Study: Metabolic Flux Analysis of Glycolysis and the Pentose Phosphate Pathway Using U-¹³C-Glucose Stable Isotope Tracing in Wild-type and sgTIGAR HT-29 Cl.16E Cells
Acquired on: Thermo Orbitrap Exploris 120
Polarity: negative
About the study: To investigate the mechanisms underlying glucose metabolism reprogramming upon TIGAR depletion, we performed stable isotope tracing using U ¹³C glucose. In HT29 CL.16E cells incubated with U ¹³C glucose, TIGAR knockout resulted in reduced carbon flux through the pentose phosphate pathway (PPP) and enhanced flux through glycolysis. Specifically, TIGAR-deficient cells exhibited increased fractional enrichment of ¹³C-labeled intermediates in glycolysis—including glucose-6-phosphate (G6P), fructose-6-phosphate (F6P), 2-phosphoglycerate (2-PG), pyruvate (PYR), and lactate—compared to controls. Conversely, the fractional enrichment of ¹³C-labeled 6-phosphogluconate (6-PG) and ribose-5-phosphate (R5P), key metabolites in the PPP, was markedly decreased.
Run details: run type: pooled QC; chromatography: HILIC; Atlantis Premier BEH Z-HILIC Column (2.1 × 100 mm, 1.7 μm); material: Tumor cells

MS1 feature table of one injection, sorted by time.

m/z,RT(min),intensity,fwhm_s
225.072,0.44,7.8e5,2
686.476,0.44,3.6e5,5
694.466,0.44,3.6e5,3
151.076,0.44,2.2e5,1
540.339,0.44,1.8e5,2
253.145,0.45,4.8e5,4
243.160,0.45,1.8e5,4
197.155,0.45,1.3e6,2
706.430,0.45,7.8e5,5
311.223,0.45,5.2e5,4
680.414,0.45,4.8e5,4
167.061,0.45,3.8e5,2
328.119,0.45,2.5e5,3
84.991,0.46,4.6e5,2
272.231,0.46,4.3e5,4
241.181,0.46,4.1e5,3
281.143,0.46,2.0e5,2
253.181,0.46,1.9e5,3
277.145,0.46,1.0e6,2
230.997,0.46,7.4e5,1
249.150,0.46,6.2e5,2
120.032,0.46,2.4e5,33
257.212,0.46,2.2e5,5
654.341,0.46,1.9e5,4
265.157,0.46,1.9e5,2
182.010,0.47,4.5e5,1
251.165,0.47,1.1e6,2
162.982,0.47,4.6e5,1
371.059,0.47,2.7e5,2
594.341,0.47,2.0e5,4
656.357,0.47,1.9e5,4
93.009,0.48,1.1e6,1
761.582,0.48,7.3e5,5
759.566,0.48,5.8e5,6
253.123,0.48,4.8e5,2
630.341,0.48,3.1e5,4
591.342,0.48,2.0e5,5
315.197,0.48,1.9e5,4
273.629,0.48,2.7e5,4
283.134,0.48,2.5e5,2
534.320,0.48,2.1e5,5
215.002,0.49,1.6e6,1
295.134,0.49,5.7e5,2
135.045,0.49,2.8e5,2
165.979,0.49,2.6e5,1
221.155,0.49,1.2e6,2
183.139,0.49,1.1e6,3
582.342,0.49,1.0e6,5
313.238,0.49,4.9e5,7
227.165,0.49,4.2e5,4
309.171,0.49,4.2e5,4
606.341,0.49,3.9e5,5
378.153,0.49,3.3e5,2
733.551,0.49,3.0e5,5
315.254,0.49,2.9e5,4
220.147,0.49,2.7e5,2
211.056,0.49,2.6e5,1
760.569,0.49,2.6e5,6
273.127,0.49,9.8e5,5
225.008,0.49,8.3e5,2
243.197,0.49,3.2e5,4
98.949,0.49,2.3e5,2
375.179,0.49,2.1e5,2
283.192,0.50,3.8e5,4
239.126,0.50,1.3e6,2
554.309,0.51,5.5e5,5
237.186,0.51,3.8e5,2
414.213,0.51,6.4e5,3
281.176,0.51,4.0e5,2
167.020,0.51,2.3e5,1
634.276,0.51,2.1e5,5
172.040,0.52,7.5e5,1
213.150,0.52,7.4e5,4
159.056,0.52,4.1e5,1
610.276,0.52,2.7e5,3
281.118,0.52,2.4e5,2
215.129,0.52,2.0e5,2
373.104,0.52,1.9e5,2
121.041,0.52,4.0e5,1
93.046,0.52,3.2e5,1
613.251,0.52,1.9e5,3
269.139,0.53,1.7e6,2
530.289,0.53,9.0e5,4
169.123,0.53,6.5e5,4
72.993,0.53,3.4e5,2
885.550,0.53,3.3e5,3
203.002,0.53,2.2e5,1
608.261,0.53,2.1e5,4
289.166,0.53,4.4e5,2
241.145,0.53,3.2e5,4
191.108,0.53,2.6e5,2
273.134,0.53,2.5e5,2
297.113,0.53,2.2e5,2
229.181,0.53,2.1e5,2
588.292,0.53,2.0e5,5
538.352,0.54,5.7e5,3
134.895,0.54,5.0e5,4
270.208,0.54,4.7e5,2
201.150,0.54,3.5e5,2
225.111,0.54,3.3e5,1
